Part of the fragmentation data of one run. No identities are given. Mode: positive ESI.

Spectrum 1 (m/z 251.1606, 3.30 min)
251.1609(100), 217.0996(7), 164.9979(6),
167.0354(6), 95.0820(5), 154.9336(5),
235.1640(5), 116.0697(4), 213.0908(4),
231.0982(4), 109.0600(4), 187.1466(4),
98.9691(3)

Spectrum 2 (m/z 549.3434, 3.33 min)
549.3437(100), 300.1812(25), 299.1721(14),
425.2670(10), 301.1852(6), 337.1054(4),
426.2710(4), 331.0597(3), 424.2611(3),
261.1063(2), 515.1957(2), 338.1102(1),
133.0808(1), 547.3088(1), 547.3332(1),
285.1567(1), 177.1098(1)

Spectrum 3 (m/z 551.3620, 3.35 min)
551.3573(100), 549.3420(52), 426.2756(37),
300.1850(17), 301.1881(9), 427.2797(8),
425.2677(7), 299.1747(5), 426.3251(3),
549.2429(3), 273.9476(2), 126.0911(2),
437.2181(2), 502.1286(2), 338.1098(2),
457.7339(2), 164.0681(2), 167.1078(2),
328.1412(2), 411.1499(2), 531.2808(2)

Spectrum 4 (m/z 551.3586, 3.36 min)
551.3582(100), 331.0572(40), 549.3420(39),
426.2786(30), 295.0842(26), 549.2910(18),
313.0923(18), 332.0641(15), 515.1978(15),
261.1116(13), 313.0492(13), 333.0539(12),
301.1855(11), 160.9889(8), 311.1850(8),
155.1018(7), 537.7547(7), 221.1338(7),
265.0823(7), 315.0545(7), 384.1435(7),
427.2788(7)

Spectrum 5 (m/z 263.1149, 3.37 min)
261.1097(100), 263.1160(26)

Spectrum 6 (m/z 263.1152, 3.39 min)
261.1098(100), 263.1151(28)

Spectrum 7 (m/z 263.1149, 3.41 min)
261.1098(100), 263.1154(29)

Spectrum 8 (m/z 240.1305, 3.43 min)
163.0736(100), 105.0302(20), 117.0880(12),
164.0771(10)

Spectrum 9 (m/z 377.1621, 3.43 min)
258.1010(100), 197.0816(7), 295.0855(5),
259.1023(5)

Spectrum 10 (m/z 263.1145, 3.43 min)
261.1089(100), 263.1158(26)

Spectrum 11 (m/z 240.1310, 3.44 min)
163.0732(100), 105.0299(20), 117.0869(13),
164.0769(11)

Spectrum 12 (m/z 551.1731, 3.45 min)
331.0615(100), 515.1965(60), 295.0867(40),
516.1959(32), 551.1719(28), 333.0577(24),
549.3783(20), 549.2631(19), 332.0658(18),
313.0992(16), 313.0330(15), 337.1089(10),
315.1618(10), 277.0751(9), 548.3312(9),
197.0114(9), 160.9860(8), 339.0691(8),
293.1761(8), 399.1082(8), 314.1530(8),
477.2352(8)

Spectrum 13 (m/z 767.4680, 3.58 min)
303.1691(100), 457.2662(33), 475.2769(26),
332.1830(26), 304.1742(20), 333.1886(17),
756.8486(16), 350.2062(16), 351.2160(13),
305.1923(12), 568.3461(11), 765.4770(10),
465.2447(10), 649.1996(9), 296.2340(9),
425.2156(9), 561.0880(9), 519.4898(8),
721.5412(8), 620.1986(8), 512.7749(8),
441.1352(7)

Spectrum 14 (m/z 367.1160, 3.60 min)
367.1154(100), 365.1378(72), 365.1926(6),
365.2268(3), 180.9847(3)

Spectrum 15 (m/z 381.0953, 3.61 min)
381.0944(100), 233.0758(39), 379.2058(7),
320.1369(3), 319.1357(3), 173.1315(3),
370.7335(3), 304.0648(3), 183.1013(3),
360.2673(3), 361.2208(2), 136.0062(2),
184.0905(2), 301.1160(2), 352.2170(2),
379.1761(2), 319.6728(2), 325.1792(2),
184.1252(2), 271.1302(2), 277.2384(2),
350.2401(2)

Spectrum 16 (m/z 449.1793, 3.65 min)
449.1763(100), 149.0574(40), 193.0840(19),
149.0214(9), 411.2940(5), 237.0782(5),
322.2022(4), 333.0916(4), 447.2560(4),
447.3005(3), 161.0569(3), 163.0752(3),
150.0248(3), 323.2085(3), 341.1028(3),
390.6597(3), 194.0863(3), 229.0702(3),
257.1933(3), 281.0989(2), 349.2074(2),
127.1086(2)

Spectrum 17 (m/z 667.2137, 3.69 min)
353.0988(100), 337.1047(63), 354.1030(25),
338.1107(8), 665.2852(5), 355.1035(5)

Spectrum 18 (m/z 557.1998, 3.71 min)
557.1967(100), 555.2654(16), 555.3581(14),
519.3329(12), 144.0793(11), 540.2963(11),
398.2078(10), 278.0086(9), 369.0319(9),
306.1572(8), 356.1312(8), 310.1330(8),
413.2370(8), 464.2302(8), 541.2885(8),
233.0724(8), 351.1500(8), 402.0161(8),
143.0697(7), 479.1637(7), 109.1015(7),
201.1644(7)

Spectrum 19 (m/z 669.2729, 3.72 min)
669.2723(100), 337.1027(74), 353.0988(57),
609.2499(30), 338.1051(26), 354.1082(23),
610.2606(18), 549.2346(15), 227.1444(8),
667.3388(7), 291.1757(7), 666.4724(6),
610.6217(6), 180.0207(5), 657.3333(5),
144.0749(5), 203.0656(5), 423.9221(5),
540.6702(5), 623.0428(5), 666.2957(5),
365.1293(5)

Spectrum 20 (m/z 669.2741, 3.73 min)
669.2741(100), 337.1053(82), 353.0998(63),
609.2477(23), 354.0984(15), 338.1097(13),
610.2469(7), 429.1924(4), 549.2384(4),
550.2314(3)

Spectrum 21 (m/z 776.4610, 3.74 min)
484.2816(100), 180.0994(58), 485.2854(55),
305.1881(29), 359.1977(22), 776.4506(17),
303.1704(7), 397.2336(7), 149.0574(7),
306.1856(7), 356.1424(7), 515.7081(6),
772.4813(6), 182.1018(6), 403.2779(6),
617.3501(6), 595.2261(6), 420.7230(5),
531.8455(5), 382.0674(5), 234.1439(5),
161.0475(5)

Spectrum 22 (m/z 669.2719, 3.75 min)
669.2686(100), 337.1040(46), 353.0997(34),
609.2521(15), 338.1078(11), 227.1469(6),
354.1033(6), 287.1613(4), 610.2607(4),
549.2299(4), 550.2369(4), 169.0973(4),
149.0581(4), 584.4455(3), 274.2735(3),
339.1173(3), 429.1916(3), 322.0400(3),
667.3657(3), 413.9167(3), 489.2107(3),
145.0449(2)

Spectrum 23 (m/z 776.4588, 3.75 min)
484.2815(100), 180.1002(53), 305.1841(24),
485.2882(23), 359.1963(18), 181.1102(8),
451.2604(7), 259.1420(6), 306.1872(6),
352.2154(6), 435.1840(5), 486.2971(5),
536.3042(5), 743.1170(5), 170.0864(4),
184.0693(4), 435.2559(4), 439.2319(4),
535.2927(4), 655.7630(4), 675.0847(4),
684.8818(4)

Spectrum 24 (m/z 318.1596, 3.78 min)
180.1014(100), 206.0472(36), 224.0605(28),
149.0571(11), 181.1041(10), 267.0799(9),
199.0955(7), 275.0644(7), 150.0620(7),
126.0896(6), 127.0938(6), 151.0639(6),
178.0460(6), 105.0326(6), 120.0733(6),
150.0826(6), 242.0724(6), 233.0716(6),
285.1189(6), 121.0993(5), 225.0648(5),
174.0241(5)

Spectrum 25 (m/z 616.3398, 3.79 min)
315.1684(100), 327.1707(53), 180.1018(25),
202.0834(21), 305.1881(19), 328.1721(15),
316.1712(12), 456.0037(12), 613.2446(10),
186.9559(9), 541.2845(9), 540.9554(8),
267.9538(8), 614.2706(8), 331.9629(8),
393.9585(7), 359.6664(7), 369.0987(7),
613.3198(7), 314.1541(7), 337.1925(7),
538.7648(7)

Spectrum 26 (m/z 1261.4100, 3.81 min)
1261.4111(100), 410.2172(9), 1257.3856(6),
1142.4583(6), 707.0623(6), 961.3929(6),
853.7734(5), 859.9329(5), 800.3372(5),
1198.3816(5), 389.1546(5), 651.2744(5),
1116.4407(5), 962.5522(5), 1159.4968(4),
425.2465(4), 797.9250(4), 947.9952(4),
1124.4906(4), 935.5861(4), 319.1948(4),
434.6998(4)

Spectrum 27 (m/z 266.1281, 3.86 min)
105.0299(100), 238.0969(93), 154.0052(79),
244.2867(69), 219.0556(59), 210.9705(47),
235.0981(47), 244.9962(47), 137.1285(45),
161.0458(45), 203.0636(45), 183.0282(43),
140.0057(41), 182.0287(41), 172.9527(38),
249.1346(38), 168.0370(36), 191.0350(36),
210.0644(34), 221.0517(34), 261.7279(33),
245.0631(31)

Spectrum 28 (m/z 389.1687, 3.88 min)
389.1696(100), 329.1443(19), 387.1994(12),
123.0685(9), 387.2390(9), 332.0197(8),
307.0665(8), 211.0616(7), 380.2236(7),
333.1689(7), 387.1483(7), 267.1018(7),
317.0264(6), 333.1016(6), 251.1027(6),
275.1798(6), 319.0710(6), 369.7124(6),
259.1463(5), 277.1960(5), 221.0859(5),
301.1007(5)

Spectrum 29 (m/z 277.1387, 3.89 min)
277.1416(100), 225.1336(11), 228.1422(8),
255.1621(7), 121.1003(5), 246.1342(5),
150.1017(4), 259.1966(4), 237.1377(4),
275.2700(4), 151.1102(4), 179.1091(4),
171.0970(4), 248.1508(4), 155.0481(4),
157.0972(4), 200.1184(4), 261.1799(4),
187.1456(3), 133.0972(3), 149.0085(3),
259.1673(3)

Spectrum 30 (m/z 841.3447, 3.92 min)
841.3491(100), 781.3212(17), 782.3179(9),
721.3027(4), 661.2877(3), 783.3221(3),
600.2824(2), 339.1964(2), 481.2283(2),
744.0370(2), 235.1405(2), 527.8582(2),
781.4655(2), 819.2552(2), 272.1667(2),
425.1932(2), 839.4789(2), 826.3378(2),
196.0986(2), 279.1707(2), 393.2919(2),
519.8661(2)

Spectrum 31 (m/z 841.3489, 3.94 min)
841.3466(100), 781.3195(24), 782.3231(6),
339.1965(6), 721.3047(5), 661.2678(3),
783.3190(3), 701.3264(2), 624.3699(2),
279.1852(2), 449.2539(2), 722.2975(2),
453.2872(2), 839.5335(2), 328.1704(2),
839.2451(2), 280.1851(2), 822.5764(2),
537.2642(2), 839.3508(2), 451.2641(2),
141.0902(2)

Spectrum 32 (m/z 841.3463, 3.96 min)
841.3434(100), 781.3289(18), 721.3069(9),
782.3228(4), 661.2846(3), 184.1145(3),
563.3218(3), 662.2894(3), 399.2136(3),
261.1561(3), 279.1740(3), 773.9933(3),
576.3481(2), 839.5614(2), 540.2607(2),
373.0760(2), 777.8057(2), 520.1763(2),
743.1838(2), 257.1029(2), 388.1498(2),
833.5002(2)

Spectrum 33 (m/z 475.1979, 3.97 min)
149.0585(100), 163.0761(73), 193.0846(30),
105.0312(21), 149.0157(17), 415.1904(17),
372.1722(17), 457.2878(16), 455.2955(15),
89.0569(15), 291.1690(14), 473.2923(14),
235.2831(14), 295.1269(14), 117.0902(12),
261.1185(12), 250.1337(11), 233.1573(11),
257.0817(11), 472.2645(11), 193.1249(10),
445.2382(10)

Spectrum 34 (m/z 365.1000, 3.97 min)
262.1527(100), 363.1733(100), 306.1041(89),
224.1100(73), 157.0478(69), 267.0239(64),
321.1056(64), 260.1335(62), 264.1159(62),
177.0527(58), 245.0553(58), 306.2084(58),
125.0359(56), 183.1017(56), 213.1664(49),
251.0355(49), 149.0508(47), 362.2034(44),
308.2293(42), 363.2701(42), 243.0984(40),
356.2757(38)

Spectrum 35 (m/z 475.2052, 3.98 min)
475.2078(100), 163.0734(36), 355.1692(22),
149.0190(21), 89.0560(18), 149.0544(18),
415.1836(17), 164.0761(15), 193.0851(14),
460.3695(10), 275.1211(8), 445.2291(8),
473.2850(8), 293.1883(8), 261.1103(8),
248.9399(8), 113.0915(8), 135.0791(7),
257.1007(7), 333.1768(7), 251.1957(7),
361.1289(7)

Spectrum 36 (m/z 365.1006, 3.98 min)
365.1011(100), 153.0185(3), 197.0158(3),
363.2642(3), 333.1726(3), 241.1568(3),
192.1486(3), 267.0824(2), 299.9882(2),
329.2216(2), 356.0414(2), 363.1282(2),
336.8969(2), 208.1442(2), 221.0713(2),
304.2294(2), 341.1680(2), 196.1698(2),
203.1449(2), 342.1554(2), 346.2876(2),
206.9936(2)

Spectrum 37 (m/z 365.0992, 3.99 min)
365.1009(100), 180.9865(5), 237.0518(3),
363.2093(2), 287.1938(2), 261.1412(2),
211.0832(2), 149.0585(2), 255.0677(2),
363.2407(2), 195.1387(1), 302.0498(1),
105.0344(1), 243.1027(1), 235.0993(1),
162.9883(1), 291.1792(1), 306.1730(1),
163.9859(1), 348.2131(1), 198.9806(1),
249.1078(1)

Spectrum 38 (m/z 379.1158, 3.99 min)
379.1137(100), 365.1116(10), 377.2186(9),
181.0957(8), 238.1077(8), 137.0886(7),
99.9835(7), 368.6756(7), 377.2491(7),
256.9752(7), 297.1768(7), 360.2184(7),
345.2096(6), 183.9862(6), 357.0017(6),
368.0252(6), 133.0233(6), 363.2542(6),
343.2657(6), 374.6797(6), 252.1998(5),
283.0296(5)

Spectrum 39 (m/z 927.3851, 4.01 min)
927.3838(100), 867.3679(7), 868.3682(6),
509.2213(5), 510.2161(3), 807.3600(3),
692.5029(3), 437.2072(2), 571.7220(2),
808.3419(2), 205.0783(2), 525.3431(2),
868.8141(2), 231.1109(2), 482.2294(2),
833.8713(2), 309.6920(2), 673.7628(2),
867.8172(2), 207.1218(2), 308.1837(2),
517.2911(2)

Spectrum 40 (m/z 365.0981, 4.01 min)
365.1000(100), 180.9878(56), 243.0988(19),
275.1506(9), 134.9812(8), 265.0711(8),
279.0757(8), 113.9581(8), 237.0563(8),
199.0033(7), 227.0762(7), 328.1012(6),
180.9546(6), 255.0593(6), 150.0647(6),
155.0830(6), 363.1812(6), 123.1031(5),
363.2130(5), 157.0999(5), 165.0688(5),
349.2110(5)

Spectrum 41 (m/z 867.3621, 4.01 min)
867.3588(100), 453.1726(25), 437.1947(16),
807.3380(16), 454.1751(12), 426.2548(5),
619.6579(5), 400.2513(5), 552.1438(4),
747.3100(4), 469.0961(4), 509.2117(4),
369.2280(4), 711.7062(4), 159.0770(4),
319.1997(4), 459.2431(4), 150.0934(3),
387.1895(3), 863.4144(3), 145.0971(3),
450.2922(3)

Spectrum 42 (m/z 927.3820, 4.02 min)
927.3818(100), 867.3629(20), 869.3664(5),
437.1911(4), 807.3400(4), 868.3598(3),
839.3276(3), 438.1911(2), 513.2948(2),
497.3006(2), 723.9816(2), 678.4236(2),
260.1549(2), 480.1712(2), 792.3000(2),
373.7271(2), 517.3614(2), 747.3589(2),
534.8615(2), 924.4453(2), 602.2250(2),
425.2553(2)

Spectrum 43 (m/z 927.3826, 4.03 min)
927.3848(100), 867.3648(24), 807.3476(14),
868.3575(8), 869.3580(4), 169.1021(3),
280.1840(3), 227.1432(3), 437.1887(3),
808.3400(2), 607.8168(2), 627.2700(2),
247.1428(2), 747.3281(2), 748.3038(2),
343.0663(2), 498.1706(2), 644.8068(2),
175.1139(2), 324.1937(2), 517.2991(2),
606.8508(2)

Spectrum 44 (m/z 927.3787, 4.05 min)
927.3839(100), 867.3637(18), 868.3762(9),
807.3355(6), 747.3110(6), 925.4913(5),
408.6765(4), 547.7197(4), 365.2115(4),
925.4088(3), 546.2682(3), 925.5787(3),
567.2397(3), 181.1013(3), 472.5757(3),
212.1151(3), 193.0711(2), 617.2267(2),
888.4731(2), 139.0215(2), 397.2365(2),
426.2248(2)

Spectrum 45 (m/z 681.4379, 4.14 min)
415.2836(100), 365.1353(36), 416.2838(33),
679.4593(31), 337.1053(25), 366.1412(9),
433.2922(8), 413.2702(7), 338.1115(6),
417.2933(5), 417.2734(4)

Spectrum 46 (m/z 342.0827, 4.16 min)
149.0577(100), 105.0307(76), 283.0262(73),
265.0158(21), 342.0844(21), 239.0004(15),
284.0313(10), 220.9904(10), 106.0335(7),
340.1154(7), 150.0610(7), 266.0161(7),
281.0289(6), 285.0275(5), 163.0730(5),
182.9752(5), 194.9730(4)

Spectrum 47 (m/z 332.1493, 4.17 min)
149.0576(100), 150.0612(8), 105.0302(6)

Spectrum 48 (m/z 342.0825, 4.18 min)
149.0579(100), 283.0255(85), 105.0301(74),
342.0819(22), 265.0148(21), 238.9994(14),
284.0290(12), 281.0274(8), 106.0331(7),
212.9805(6), 220.9874(6), 285.0234(5),
163.0718(5), 340.1204(5), 150.0649(5),
267.0131(4)

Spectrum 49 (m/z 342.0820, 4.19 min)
149.0574(100), 283.0252(96), 105.0301(88),
342.0822(25), 284.0281(20), 265.0144(19),
239.0003(14), 285.0249(13), 163.0729(13),
340.1116(10), 106.0329(9), 220.9875(9),
194.9738(6), 212.9826(5), 204.9708(4),
281.0313(4)

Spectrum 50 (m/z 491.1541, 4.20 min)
334.0959(100), 335.0976(10), 149.0567(6)

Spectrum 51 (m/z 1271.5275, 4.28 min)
1271.5286(100), 1211.5133(7), 1151.4908(5),
1211.5624(4), 1212.5280(4), 1265.8280(3),
237.1501(2), 971.3808(2), 929.2141(2),
769.4517(2), 252.1556(2), 697.3547(2),
911.8823(2), 351.2141(2), 365.2144(2),
1054.0107(2), 405.1228(2), 425.0232(2),
620.8702(2), 644.2484(2), 1215.9515(2),
841.3696(2)

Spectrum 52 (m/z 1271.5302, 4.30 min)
1271.5298(100), 1211.4984(6), 1152.5045(6),
1091.4718(5), 1234.7023(5), 1151.4706(4),
1212.4968(3), 894.1470(3), 287.1964(3),
314.1618(3), 940.3113(3), 1044.8754(3),
1031.4301(3), 260.1501(3), 1235.5764(3),
1267.4769(2), 1197.5181(2), 197.1010(2),
682.6375(2), 873.3958(2), 901.6897(2),
1089.2750(2)

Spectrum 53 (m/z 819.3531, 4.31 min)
819.3527(100), 265.0960(13), 759.3387(13),
640.2884(7), 816.5120(7), 183.1133(6),
760.3495(6), 815.8162(5), 646.3726(5),
816.1459(5), 144.0716(4), 580.2734(4),
321.1644(4), 515.5007(4), 439.2604(4),
720.7932(4), 306.1422(4), 307.6766(4),
496.1563(4), 517.7943(4), 580.2022(4),
608.3115(4)

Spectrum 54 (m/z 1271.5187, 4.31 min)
1271.5283(100), 880.5530(5), 1152.5099(5),
856.4182(4), 1255.2052(4), 1253.7572(4),
893.5978(4), 736.3831(3), 436.2792(3),
953.6898(3), 760.0861(3), 574.0925(3),
1174.8156(3), 145.1062(3), 262.1648(3),
1152.4640(3), 1079.8896(3), 1151.4901(3),
1234.8025(3), 1265.7662(3), 307.1515(2),
649.3444(2)

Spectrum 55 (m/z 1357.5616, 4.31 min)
1357.5615(100), 1297.5291(12), 1353.3365(8),
975.9979(6), 330.2071(6), 683.3851(5),
223.2712(5), 1122.8530(5), 557.0663(5),
1222.6298(5), 1251.0382(4), 1252.0735(4),
904.9944(4), 857.3748(4), 1227.0681(4),
858.8587(4), 920.7738(4), 1031.2084(4),
1170.1726(4), 591.2356(3), 820.3537(3),
830.2076(3)

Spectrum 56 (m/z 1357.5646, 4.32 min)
1357.5691(100), 1297.5549(9), 1237.5515(6),
869.9041(5), 1347.0720(4), 1355.5176(4),
1318.5540(4), 237.1813(3), 1177.5129(3),
269.1514(3), 781.4351(3), 1355.5918(3),
194.1273(3), 1229.9771(3), 311.1826(3),
95.0461(3), 1057.4500(3), 1298.5449(3),
1299.5756(3), 941.2260(3), 1179.5426(3),
1238.5298(3)

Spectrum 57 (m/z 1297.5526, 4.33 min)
1297.5441(100), 1238.5280(12), 1198.7557(11),
1050.7321(11), 1294.5923(10), 1237.5190(10),
518.3016(10), 930.3325(10), 1205.8502(10),
368.2681(9), 768.1928(9), 292.0534(8),
898.1395(8), 711.3272(8), 1118.5315(8),
607.3719(7), 654.1893(7), 757.2635(7),
1008.0925(7), 1082.8154(7), 338.1199(7),
372.2166(7)

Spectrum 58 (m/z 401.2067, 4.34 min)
401.2052(100), 345.1476(12), 399.3023(9),
359.1604(7), 349.0127(6), 399.2066(4),
225.1403(4), 273.1294(4), 361.9890(4),
311.0553(4), 360.2415(4), 393.2328(4),
345.9976(4), 220.1049(4), 377.9938(4),
392.2543(4), 383.2645(3), 267.0555(3),
309.9489(3), 317.1711(3), 351.9678(3),
384.2906(3)

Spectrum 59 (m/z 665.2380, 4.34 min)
351.1199(100), 337.1032(44), 352.1212(19),
338.1069(12), 339.1058(6), 663.4362(4)

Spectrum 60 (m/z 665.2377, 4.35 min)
351.1221(100), 337.1053(70), 352.1266(24),
338.1087(20), 663.4283(7)

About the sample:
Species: Homo sapiens
MS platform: maXis
This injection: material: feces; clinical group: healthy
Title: DrugMetabolism
Tags: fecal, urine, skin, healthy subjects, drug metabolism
